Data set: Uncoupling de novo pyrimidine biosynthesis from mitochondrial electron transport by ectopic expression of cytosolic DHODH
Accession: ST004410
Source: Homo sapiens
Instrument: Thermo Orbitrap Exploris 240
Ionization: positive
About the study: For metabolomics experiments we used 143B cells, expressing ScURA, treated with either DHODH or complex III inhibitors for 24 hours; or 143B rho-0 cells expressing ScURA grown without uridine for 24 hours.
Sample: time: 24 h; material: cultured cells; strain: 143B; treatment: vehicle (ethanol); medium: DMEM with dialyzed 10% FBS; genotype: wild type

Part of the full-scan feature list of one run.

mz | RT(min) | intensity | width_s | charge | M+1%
236.909 | 14.91 | 6.1e5 | 18 | - | -
214.927 | 14.91 | 1.1e5 | 15 | - | -
220.935 | 14.98 | 1.2e6 | 20 | - | -
261.121 | 15.05 | 7.8e4 | 55 | - | -
128.958 | 15.09 | 9.0e4 | 10 | - | -
714.768 | 15.10 | 7.5e4 | 25 | - | -
144.929 | 15.12 | 8.6e4 | 6 | - | -
816.787 | 15.12 | 7.2e4 | 23 | - | -
674.750 | 15.12 | 7.1e4 | 28 | - | -
692.786 | 15.13 | 1.1e5 | 24 | - | -
464.883 | 15.15 | 1.7e5 | 27 | - | -
171.113 | 15.18 | 1.1e6 | 30 | - | -
486.865 | 15.18 | 2.4e5 | 28 | - | -
508.847 | 15.18 | 1.8e5 | 27 | - | -
530.829 | 15.18 | 1.4e5 | 25 | - | -
636.794 | 15.18 | 9.2e4 | 23 | - | -
676.812 | 15.19 | 1.1e5 | 22 | - | -
592.805 | 15.19 | 9.0e4 | 23 | - | -
380.875 | 15.21 | 7.7e5 | 31 | - | -
570.848 | 15.21 | 2.1e5 | 27 | - | -
654.830 | 15.21 | 1.5e5 | 22 | - | -
716.831 | 15.21 | 1.3e5 | 23 | - | -
800.813 | 15.21 | 9.7e4 | 19 | - | -
446.847 | 15.23 | 5.9e5 | 26 | 1 | 6
486.839 | 15.23 | 3.1e5 | 25 | - | -
592.830 | 15.23 | 1.5e5 | 25 | - | -
548.866 | 15.23 | 1.4e5 | 28 | - | -
632.848 | 15.23 | 1.4e5 | 26 | - | -
316.189 | 15.24 | 1.2e5 | 35 | - | -
614.812 | 15.24 | 1.1e5 | 23 | - | -
158.165 | 15.24 | 1.1e5 | 75 | - | -
698.795 | 15.24 | 9.5e4 | 20 | - | -
171.113 | 15.27 | 1.1e6 | 9 | - | -
738.813 | 15.27 | 9.1e4 | 19 | - | -
658.775 | 15.27 | 8.7e4 | 21 | - | -
552.811 | 15.29 | 2.6e5 | 24 | - | -
343.145 | 15.35 | 6.9e5 | 38 | 2 | 28
560.811 | 15.42 | 8.2e4 | 36 | - | -
171.113 | 15.46 | 1.2e6 | 5 | - | -
392.846 | 15.51 | 1.7e5 | 43 | - | -
476.828 | 15.54 | 9.1e4 | 32 | - | -
684.812 | 15.56 | 8.6e4 | 37 | - | -
147.169 | 15.59 | 2.7e5 | 102 | - | -
538.829 | 15.59 | 1.1e5 | 42 | - | -
492.802 | 15.60 | 7.8e4 | 28 | - | -
494.865 | 15.60 | 7.2e4 | 37 | - | -
516.847 | 15.62 | 1.1e5 | 45 | - | -
554.803 | 15.62 | 7.3e4 | 30 | - | -
408.820 | 15.63 | 9.8e4 | 34 | - | -
342.848 | 15.65 | 1.9e5 | 34 | - | -
454.846 | 15.65 | 1.2e5 | 46 | - | -
470.820 | 15.67 | 8.6e4 | 34 | - | -
432.864 | 15.67 | 8.5e4 | 41 | - | -
326.874 | 15.68 | 3.3e5 | 50 | - | -
386.838 | 15.68 | 1.1e5 | 35 | - | -
217.107 | 15.68 | 7.3e4 | 53 | - | -
194.085 | 15.70 | 8.2e5 | 34 | - | -
590.792 | 15.70 | 7.3e4 | 26 | - | -
302.855 | 15.73 | 3.0e5 | 31 | - | -
370.864 | 15.73 | 1.6e5 | 47 | - | -
286.881 | 15.74 | 5.9e5 | 54 | - | -
348.882 | 15.74 | 1.9e5 | 53 | - | -
304.892 | 15.74 | 9.2e4 | 41 | - | -
364.856 | 15.74 | 9.0e4 | 34 | - | -
568.810 | 15.76 | 9.9e4 | 31 | - | -
630.810 | 15.76 | 7.6e4 | 27 | - | -
75.100 | 15.78 | 1.8e5 | 159 | - | -
264.899 | 15.79 | 9.8e5 | 67 | - | -
296.847 | 15.79 | 9.0e4 | 30 | - | -
484.827 | 15.81 | 1.9e5 | 29 | - | -
546.828 | 15.82 | 1.4e5 | 29 | - | -
240.144 | 15.82 | 1.1e5 | 11 | - | -
698.749 | 15.82 | 7.8e4 | 23 | - | -
584.784 | 15.82 | 7.1e4 | 26 | - | -
280.873 | 15.84 | 4.6e5 | 39 | - | -
462.845 | 15.84 | 4.6e5 | 35 | - | -
500.801 | 15.84 | 1.2e5 | 26 | - | -
562.802 | 15.87 | 9.2e4 | 27 | - | -
258.891 | 15.89 | 4.6e5 | 39 | - | -
676.767 | 15.89 | 8.2e4 | 24 | - | -
654.785 | 15.90 | 9.0e4 | 29 | - | -
478.819 | 15.92 | 2.3e5 | 31 | - | -
682.774 | 15.92 | 1.3e5 | 24 | - | -
456.837 | 15.93 | 2.7e5 | 31 | - | -
660.792 | 15.93 | 1.5e5 | 28 | - | -
638.810 | 15.95 | 2.1e5 | 34 | - | -
632.803 | 15.96 | 1.0e5 | 33 | - | -
440.863 | 15.98 | 6.0e5 | 39 | - | -
236.909 | 15.98 | 4.5e5 | 47 | - | -
434.855 | 15.98 | 2.9e5 | 36 | - | -
814.775 | 16.04 | 8.4e4 | 27 | - | -
418.881 | 16.07 | 8.6e5 | 71 | - | -
214.927 | 16.09 | 1.5e5 | 67 | - | -
610.821 | 16.09 | 1.2e5 | 29 | - | -
616.828 | 16.12 | 3.1e5 | 42 | - | -
212.088 | 16.12 | 8.0e4 | 28 | - | -
792.793 | 16.14 | 1.1e5 | 57 | - | -
280.915 | 16.14 | 9.4e4 | 122 | - | -
156.077 | 16.15 | 9.6e4 | 43 | - | -
396.899 | 16.18 | 1.2e6 | 104 | - | -
328.197 | 16.18 | 1.5e5 | 493 | - | -
588.839 | 16.18 | 1.0e5 | 32 | - | -
241.216 | 16.18 | 8.7e4 | 213 | - | -
412.873 | 16.20 | 2.5e5 | 49 | - | -
195.123 | 16.21 | 8.0e5 | 497 | - | -
770.811 | 16.25 | 1.6e5 | 56 | - | -
212.089 | 16.26 | 7.3e4 | 23 | - | -
212.089 | 16.32 | 9.1e4 | 22 | - | -
594.846 | 16.34 | 3.9e5 | 83 | - | -
194.118 | 16.34 | 2.1e5 | 243 | - | -
177.975 | 16.37 | 1.0e5 | 87 | - | -
300.202 | 16.39 | 2.1e5 | 489 | - | -
390.891 | 16.39 | 1.1e5 | 56 | - | -
299.258 | 16.40 | 1.1e5 | 193 | - | -
420.858 | 16.42 | 1.1e5 | 98 | - | -
298.186 | 16.42 | 8.5e4 | 488 | - | -
128.954 | 16.46 | 7.8e5 | 4 | - | -
168.946 | 16.46 | 1.8e5 | 3 | - | -
234.918 | 16.46 | 1.4e5 | 7 | - | -
254.160 | 16.48 | 1.1e5 | 492 | - | -
271.227 | 16.51 | 2.4e5 | 183 | - | -
748.829 | 16.51 | 2.2e5 | 49 | - | -
284.171 | 16.53 | 2.5e5 | 498 | - | -
344.228 | 16.53 | 1.0e5 | 491 | - | -
212.089 | 16.54 | 8.7e4 | 23 | - | -
354.940 | 16.56 | 7.7e4 | 64 | - | -
212.098 | 16.57 | 2.6e5 | 7 | - | -
572.863 | 16.60 | 5.8e5 | 82 | - | -
212.102 | 16.60 | 9.8e4 | 36 | - | -
176.974 | 16.62 | 1.6e5 | 4 | - | -
107.070 | 16.63 | 7.6e4 | 199 | - | -
214.099 | 16.65 | 1.1e5 | 76 | - | -
393.920 | 16.65 | 8.8e4 | 63 | - | -
572.851 | 16.65 | 8.7e4 | 63 | - | -
306.264 | 16.65 | 7.9e4 | 274 | - | -
596.822 | 16.67 | 7.3e4 | 75 | - | -
239.139 | 16.68 | 1.1e6 | 102 | - | -
235.967 | 16.68 | 2.3e5 | 88 | - | -
239.967 | 16.68 | 8.8e4 | 75 | - | -
176.967 | 16.68 | 7.9e4 | 8 | - | -
223.118 | 16.70 | 1.7e5 | 495 | - | -
286.213 | 16.70 | 8.8e4 | 109 | - | -
212.099 | 16.71 | 2.4e5 | 5 | 1 | 18
257.978 | 16.73 | 1.8e5 | 92 | - | -
315.942 | 16.73 | 1.2e5 | 100 | - | -
353.939 | 16.73 | 8.2e4 | 63 | - | -
284.197 | 16.74 | 7.4e5 | 100 | - | -
257.153 | 16.74 | 1.3e5 | 79 | - | -
212.089 | 16.74 | 9.8e4 | 31 | - | -
104.071 | 16.76 | 9.1e5 | 113 | - | -
550.881 | 16.76 | 7.9e5 | 67 | - | -
398.876 | 16.76 | 1.2e5 | 84 | - | -
178.976 | 16.76 | 1.1e5 | 94 | - | -
158.961 | 16.78 | 1.5e5 | 72 | - | -
259.967 | 16.78 | 9.7e4 | 82 | - | -
574.840 | 16.78 | 8.9e4 | 64 | - | -
290.944 | 16.78 | 7.8e4 | 75 | - | -
239.149 | 16.79 | 5.5e5 | 315 | - | -
280.994 | 16.79 | 1.7e5 | 98 | - | -
285.200 | 16.79 | 1.2e5 | 87 | - | -
255.945 | 16.81 | 1.5e5 | 78 | - | -
268.139 | 16.81 | 9.5e4 | 493 | - | -
552.858 | 16.81 | 9.4e4 | 44 | - | -
374.905 | 16.82 | 7.5e4 | 65 | - | -
396.887 | 16.84 | 1.3e5 | 78 | - | -
193.998 | 16.85 | 1.1e6 | 94 | - | -
528.900 | 16.85 | 5.3e5 | 41 | 1 | 5
726.846 | 16.85 | 2.0e5 | 60 | - | -
704.864 | 16.89 | 1.3e5 | 55 | - | -
238.129 | 16.89 | 9.5e4 | 488 | - | -
264.899 | 16.92 | 8.0e5 | 4 | - | -
146.165 | 16.92 | 7.3e5 | 4 | - | -
286.881 | 16.92 | 4.8e5 | 7 | - | -
128.954 | 16.92 | 4.8e5 | 4 | - | -
462.845 | 16.92 | 2.9e5 | 4 | - | -
409.853 | 16.93 | 7.6e4 | 57 | - | -
273.955 | 16.95 | 7.0e4 | 78 | - | -
213.098 | 16.98 | 9.8e5 | 96 | - | -
190.107 | 16.98 | 4.9e5 | 185 | - | -
412.864 | 16.98 | 9.5e4 | 60 | - | -
430.837 | 16.98 | 9.0e4 | 38 | - | -
273.918 | 17.00 | 7.0e4 | 94 | - | -
176.967 | 17.01 | 7.2e4 | 9 | - | -
175.097 | 17.03 | 1.1e5 | 297 | - | -
267.144 | 17.03 | 7.0e4 | 305 | - | -
214.091 | 17.04 | 5.8e5 | 95 | - | -
123.040 | 17.04 | 1.2e5 | 123 | - | -
156.991 | 17.06 | 1.4e5 | 166 | - | -
196.080 | 17.06 | 1.0e5 | 105 | - | -
157.989 | 17.07 | 9.9e4 | 120 | - | -
312.166 | 17.07 | 8.6e4 | 488 | - | -
392.915 | 17.07 | 7.9e4 | 58 | - | -
212.089 | 17.09 | 1.0e5 | 53 | - | -
277.927 | 17.09 | 9.8e4 | 88 | - | -
220.935 | 17.10 | 1.2e6 | 12 | - | -
150.113 | 17.12 | 1.0e5 | 212 | - | -
257.948 | 17.13 | 1.1e5 | 97 | - | -
255.232 | 17.15 | 7.4e4 | 193 | - | -
178.107 | 17.17 | 1.9e5 | 218 | - | -
130.086 | 17.17 | 9.0e4 | 197 | - | -
139.018 | 17.17 | 8.6e4 | 140 | - | -
97.991 | 17.18 | 1.5e5 | 127 | - | -
302.976 | 17.18 | 9.9e4 | 103 | - | -
158.986 | 17.18 | 7.0e4 | 158 | - | -
151.097 | 17.20 | 4.6e5 | 495 | - | -
212.099 | 17.20 | 1.9e5 | 4 | - | -
148.097 | 17.21 | 1.4e5 | 212 | - | -
89.060 | 17.21 | 9.3e4 | 240 | - | -
283.175 | 17.23 | 9.8e4 | 488 | - | -
212.090 | 17.23 | 9.2e4 | 34 | - | -
428.276 | 17.24 | 1.2e5 | 76 | - | -
131.070 | 17.24 | 9.8e4 | 449 | - | -
842.036 | 17.26 | 1.6e5 | 9 | - | -
115.964 | 17.29 | 9.4e4 | 142 | - | -
842.119 | 17.29 | 9.1e4 | 8 | - | -
777.033 | 17.29 | 9.1e4 | 10 | - | -
841.702 | 17.31 | 2.4e5 | 8 | - | -
841.618 | 17.31 | 1.8e5 | 11 | 3 | 96
777.187 | 17.31 | 1.1e5 | 6 | - | -
841.534 | 17.31 | 8.4e4 | 10 | 3 | 224
777.110 | 17.31 | 7.7e4 | 8 | - | -
777.341 | 17.31 | 7.4e4 | 7 | - | -
100.039 | 17.32 | 1.2e5 | 221 | - | -
841.785 | 17.34 | 2.5e5 | 10 | - | -
212.102 | 17.34 | 7.4e4 | 27 | - | -
350.290 | 17.40 | 1.0e5 | 489 | - | -
87.044 | 17.42 | 7.7e4 | 253 | - | -
289.238 | 17.43 | 7.1e4 | 189 | - | -
352.306 | 17.45 | 2.1e5 | 490 | - | -
897.224 | 17.45 | 7.1e4 | 10 | - | -
833.209 | 17.46 | 9.5e4 | 8 | - | -
833.138 | 17.46 | 7.7e4 | 4 | - | -
220.133 | 17.50 | 3.4e5 | 31 | 1 | 16
90.091 | 17.50 | 1.1e5 | 284 | - | -
278.203 | 17.50 | 1.1e5 | 21 | - | -
293.223 | 17.50 | 8.9e4 | 22 | - | -
104.071 | 17.51 | 9.4e5 | 70 | - | -
294.866 | 17.51 | 7.4e4 | 130 | - | -
86.060 | 17.53 | 1.3e5 | 286 | - | -
161.096 | 17.53 | 1.3e5 | 27 | - | -
234.185 | 17.54 | 1.7e5 | 30 | - | -
316.189 | 17.54 | 8.7e4 | 23 | - | -
194.154 | 17.54 | 7.0e4 | 39 | - | -
87.092 | 17.56 | 1.4e5 | 95 | - | -
290.269 | 17.56 | 8.0e4 | 18 | - | -
103.087 | 17.56 | 7.7e4 | 27 | - | -
269.211 | 17.57 | 1.1e5 | 490 | - | -
243.207 | 17.57 | 9.3e4 | 25 | - | -
308.280 | 17.59 | 1.5e5 | 496 | - | -
410.041 | 17.59 | 1.3e5 | 84 | - | -
372.066 | 17.59 | 9.3e4 | 14 | - | -
304.248 | 17.60 | 1.3e5 | 20 | - | -
217.107 | 17.60 | 9.4e4 | 329 | - | -
288.254 | 17.60 | 7.0e4 | 32 | - | -
259.169 | 17.60 | 6.9e4 | 26 | - | -
264.899 | 17.62 | 4.9e5 | 71 | - | -
327.008 | 17.62 | 3.8e5 | 25 | 1 | 13
286.881 | 17.62 | 1.9e5 | 70 | - | -
462.845 | 17.62 | 1.6e5 | 65 | - | -
274.910 | 17.62 | 1.5e5 | 4 | - | -
331.002 | 17.62 | 1.1e5 | 30 | - | -
199.169 | 17.64 | 1.7e5 | 28 | - | -
253.191 | 17.64 | 7.3e4 | 24 | - | -
316.285 | 17.65 | 1.4e5 | 20 | - | -
752.700 | 17.65 | 1.1e5 | 6 | - | -
786.868 | 17.65 | 9.3e4 | 8 | - | -
259.191 | 17.65 | 9.1e4 | 16 | - | -
287.222 | 17.65 | 7.3e4 | 27 | - | -
247.227 | 17.67 | 2.1e5 | 227 | 1 | 19
197.129 | 17.67 | 1.8e5 | 25 | - | -
786.684 | 17.67 | 8.1e4 | 5 | - | -
223.181 | 17.68 | 1.9e5 | 35 | 1 | 18
237.196 | 17.68 | 1.2e5 | 48 | - | -
103.087 | 17.68 | 7.4e4 | 9 | - | -
824.098 | 17.70 | 9.6e4 | 11 | - | -
228.196 | 17.71 | 4.2e5 | 47 | 1 | 15
324.217 | 17.71 | 2.6e5 | 14 | - | -
388.227 | 17.71 | 1.7e5 | 16 | 1 | 33
238.180 | 17.71 | 1.3e5 | 36 | - | -
232.181 | 17.71 | 1.3e5 | 20 | - | -
225.196 | 17.73 | 2.5e5 | 43 | - | -
149.023 | 17.73 | 2.3e5 | 14 | - | -
236.201 | 17.73 | 9.9e4 | 19 | - | -
278.212 | 17.73 | 8.5e4 | 17 | - | -
279.159 | 17.75 | 7.8e5 | 15 | 1 | 20
181.134 | 17.75 | 1.2e5 | 28 | - | -
209.154 | 17.75 | 1.2e5 | 32 | - | -
235.181 | 17.75 | 8.5e4 | 17 | - | -
692.524 | 17.76 | 9.3e4 | 7 | - | -
258.243 | 17.78 | 1.1e5 | 21 | - | -
182.118 | 17.78 | 1.1e5 | 26 | - | -
786.820 | 17.78 | 8.5e4 | 7 | - | -
254.248 | 17.78 | 8.5e4 | 15 | - | -
205.086 | 17.78 | 7.8e4 | 15 | - | -
275.176 | 17.79 | 2.8e5 | 17 | 1 | 19
272.259 | 17.79 | 2.4e5 | 33 | - | -
371.316 | 17.84 | 1.3e5 | 34 | 1 | 29
146.165 | 17.86 | 1.0e6 | 23 | - | -
128.954 | 17.86 | 6.5e5 | 31 | - | -
231.186 | 17.86 | 1.4e5 | 18 | - | -
391.285 | 17.86 | 8.8e4 | 24 | - | -
220.170 | 17.86 | 8.2e4 | 21 | - | -
247.181 | 17.87 | 1.1e5 | 14 | - | -
111.092 | 17.89 | 1.7e5 | 98 | - | -
139.123 | 17.90 | 1.4e5 | 202 | - | -
112.087 | 17.90 | 8.3e4 | 129 | - | -
419.316 | 17.93 | 1.2e5 | 25 | 1 | 35
340.894 | 17.96 | 1.2e5 | 80 | - | -
220.935 | 17.98 | 1.1e6 | 13 | - | -
72.081 | 18.01 | 3.0e5 | 135 | - | -
708.512 | 18.01 | 1.2e5 | 36 | - | -
680.481 | 18.03 | 1.7e5 | 39 | 1 | 49
663.454 | 18.03 | 9.4e4 | 34 | - | -
338.342 | 18.07 | 6.1e5 | 18 | 1 | 22
383.400 | 18.07 | 1.3e5 | 17 | 1 | 32
362.876 | 18.07 | 9.1e4 | 78 | - | -
143.154 | 18.09 | 7.4e4 | 162 | - | -
146.165 | 18.11 | 1.1e6 | 47 | 1 | 7
310.192 | 18.11 | 1.7e5 | 19 | - | -
240.144 | 18.14 | 9.0e4 | 8 | - | -
171.113 | 18.17 | 1.2e6 | 9 | - | -
432.023 | 18.18 | 8.5e4 | 76 | - | -
199.181 | 18.23 | 1.0e5 | 493 | - | -
194.085 | 18.28 | 7.6e5 | 9 | - | -
171.113 | 18.31 | 1.2e6 | 4 | - | -
104.071 | 18.36 | 8.7e5 | 10 | - | -
113.107 | 18.36 | 4.6e5 | 122 | - | -
171.113 | 18.39 | 1.1e6 | 4 | - | -
104.071 | 18.45 | 8.2e5 | 27 | - | -
202.922 | 18.45 | 7.8e4 | 97 | - | -
128.954 | 18.47 | 6.6e5 | 6 | - | -
158.165 | 18.47 | 1.2e5 | 128 | - | -
142.948 | 18.50 | 1.1e5 | 115 | - | -
171.113 | 18.52 | 1.1e6 | 9 | - | -
128.954 | 18.55 | 6.9e5 | 10 | - | -
186.912 | 18.60 | 1.3e5 | 104 | - | -
115.123 | 18.69 | 3.9e5 | 155 | - | -
171.113 | 18.71 | 1.0e6 | 8 | - | -
194.085 | 18.82 | 5.0e5 | 6 | - | -
171.113 | 18.84 | 9.7e5 | 6 | - | -
226.905 | 18.87 | 1.0e5 | 132 | - | -
171.113 | 18.88 | 9.8e5 | 5 | - | -
128.954 | 18.88 | 7.3e5 | 46 | - | -
88.076 | 18.88 | 3.5e5 | 346 | - | -
315.301 | 18.96 | 3.2e5 | 36 | - | -
171.113 | 18.98 | 9.4e5 | 14 | - | -
340.882 | 19.12 | 8.6e4 | 189 | - | -
250.892 | 19.20 | 7.9e4 | 190 | - | -
194.085 | 19.27 | 4.8e5 | 6 | - | -
171.113 | 19.35 | 7.7e5 | 17 | - | -
194.085 | 19.37 | 4.7e5 | 5 | - | -
274.911 | 19.37 | 2.0e5 | 205 | - | -
184.181 | 19.37 | 1.7e5 | 139 | - | -
171.149 | 19.41 | 6.0e5 | 387 | - | -
212.212 | 19.53 | 1.5e5 | 166 | - | -
171.113 | 19.62 | 7.3e5 | 5 | - | -
85.076 | 19.72 | 3.5e5 | 4 | - | -
103.087 | 19.72 | 1.7e5 | 4 | - | -
98.071 | 19.72 | 1.3e5 | 4 | - | -
212.095 | 19.75 | 1.3e6 | 6 | - | -
194.085 | 19.79 | 3.9e5 | 6 | - | -
230.248 | 19.79 | 7.8e4 | 42 | - | -
171.113 | 19.87 | 6.9e5 | 8 | - | -
194.085 | 19.98 | 3.8e5 | 8 | - | -
171.113 | 20.06 | 7.3e5 | 12 | - | -
239.149 | 20.09 | 3.3e5 | 12 | - | -
85.076 | 20.11 | 4.9e5 | 4 | - | -
103.087 | 20.11 | 2.0e5 | 4 | - | -
98.071 | 20.11 | 1.8e5 | 4 | - | -
101.071 | 20.11 | 7.9e4 | 10 | - | -
128.954 | 20.12 | 6.5e5 | 15 | - | -
239.149 | 20.33 | 3.3e5 | 39 | - | -
171.113 | 20.38 | 7.7e5 | 5 | - | -
128.954 | 20.41 | 6.3e5 | 15 | - | -
171.113 | 20.48 | 8.2e5 | 7 | - | -
171.113 | 20.58 | 8.3e5 | 5 | - | -
85.076 | 20.77 | 2.4e5 | 4 | - | -
98.071 | 20.77 | 2.3e5 | 4 | - | -
103.087 | 20.77 | 1.1e5 | 4 | - | -
85.076 | 20.83 | 3.8e5 | 4 | - | -
103.087 | 20.83 | 1.8e5 | 4 | - | -
171.113 | 20.88 | 9.1e5 | 18 | - | -
194.085 | 20.93 | 3.9e5 | 34 | - | -
194.085 | 21.12 | 3.8e5 | 17 | - | -
171.113 | 21.22 | 1.0e6 | 22 | - | -
194.085 | 21.30 | 4.0e5 | 8 | - | -
128.954 | 21.32 | 5.5e5 | 36 | - | -
171.113 | 21.35 | 1.1e6 | 6 | - | -
194.085 | 21.43 | 3.7e5 | 8 | - | -
114.091 | 21.53 | 1.2e5 | 386 | - | -
194.085 | 21.54 | 4.1e5 | 9 | - | -
217.107 | 21.56 | 7.2e4 | 21 | - | -
85.076 | 21.61 | 9.4e5 | 4 | - | -
103.087 | 21.61 | 3.6e5 | 4 | - | -
98.071 | 21.61 | 2.6e5 | 4 | - | -
101.071 | 21.61 | 1.0e5 | 4 | - | -
130.159 | 21.80 | 2.2e5 | 116 | - | -
194.085 | 21.83 | 4.1e5 | 20 | - | -
103.087 | 21.85 | 2.0e5 | 4 | - | -
98.071 | 21.85 | 1.4e5 | 4 | - | -
